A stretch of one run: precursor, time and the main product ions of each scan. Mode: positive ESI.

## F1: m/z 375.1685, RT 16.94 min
Peak	mass	Int.
1	223.0493	8
2	255.2291	5
3	263.0440	47
4	319.0477	4
5	319.1059	100
6	375.1680	54

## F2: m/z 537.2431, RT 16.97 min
Peak	mass	Int.
1	282.0017	11
2	477.2321	17
3	479.3253	5
4	490.8723	4
5	495.4771	4
6	504.0689	34
7	518.4608	6
8	519.4963	26
9	520.1395	100
10	528.5510	12

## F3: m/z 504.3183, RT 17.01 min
Peak	mass	Int.
1	108.0429	3
2	133.0841	3
3	293.2368	3
4	319.1068	6
5	363.2774	5
6	375.1679	100
7	431.2288	70
8	487.2945	16

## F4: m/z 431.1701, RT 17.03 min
Peak	mass	Int.
1	98.9832	66
2	208.9507	11
3	210.9477	6
4	223.0494	3
5	243.0152	6
6	271.2032	3
7	279.1112	3
8	375.1084	4
9	375.1691	3
10	431.1697	100

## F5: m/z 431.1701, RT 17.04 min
Peak	mass	Int.
1	208.8966	9
2	210.8933	5
3	271.1492	5
4	318.9140	56
5	320.8574	100
6	335.1661	14
7	375.1530	60
8	413.0820	5

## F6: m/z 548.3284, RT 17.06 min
Peak	mass	Int.
1	184.0152	100
2	487.2369	4
3	505.3266	3
4	530.4196	12
5	531.3784	45

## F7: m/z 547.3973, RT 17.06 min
Peak	mass	Int.
1	121.0634	50
2	133.0845	100
3	134.0878	25
4	165.0891	40
5	166.0925	21
6	177.1099	17
7	247.2027	29
8	248.2060	41
9	291.2288	34
10	292.2319	61

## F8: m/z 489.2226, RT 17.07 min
Peak	mass	Int.
1	105.0687	76
2	128.9512	7
3	184.0730	6
4	286.7450	7
5	320.1088	20
6	376.1717	65
7	377.1738	100
8	400.9799	10
9	418.9884	9
10	433.2349	11

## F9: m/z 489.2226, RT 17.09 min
Peak	mass	Int.
1	369.2311	10
2	376.2069	14
3	377.1946	9
4	429.2607	12
5	432.2014	32
6	433.2055	100
7	470.8039	15
8	471.4302	31
9	472.4306	11
10	480.9932	8

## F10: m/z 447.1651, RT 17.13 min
Peak	mass	Int.
1	215.1158	9
2	223.0401	12
3	241.0746	6
4	258.9913	11
5	271.2464	13
6	279.1329	16
7	307.1925	7
8	335.0940	80
9	391.1250	100
10	429.3035	11

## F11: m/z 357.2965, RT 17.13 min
Peak	mass	Int.
1	105.0323	12
2	105.0687	9
3	115.0377	52
4	205.0977	11
5	227.9225	18
6	267.9645	28
7	287.0034	12
8	316.8544	100
9	326.8497	28
10	329.1310	9

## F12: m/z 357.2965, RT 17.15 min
Peak	mass	Int.
1	113.1331	10
2	114.9371	47
3	132.9600	20
4	227.0496	23
5	245.1043	100
6	297.0595	7
7	325.3173	4
8	339.1930	31
9	340.2114	7
10	341.0181	12

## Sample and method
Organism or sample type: Homo sapiens
MS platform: LTQ Orbitrap Velos
Preparation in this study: MPLEx chloroform/methanol extraction of cell monolayers; lipid (organic) phase analysed by LC-MS/MS on an LTQ Orbitrap Velos, positive mode, C18 (HSST3) column.
Time: 36 h
Method: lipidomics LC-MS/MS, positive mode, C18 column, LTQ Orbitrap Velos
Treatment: pandemic H1N1 influenza virus (Cal04)
Extract: MPLEx chloroform/methanol, organic phase (lipids)
Strain: Calu-3
Material: cultured lung cells, lipid extract
Project: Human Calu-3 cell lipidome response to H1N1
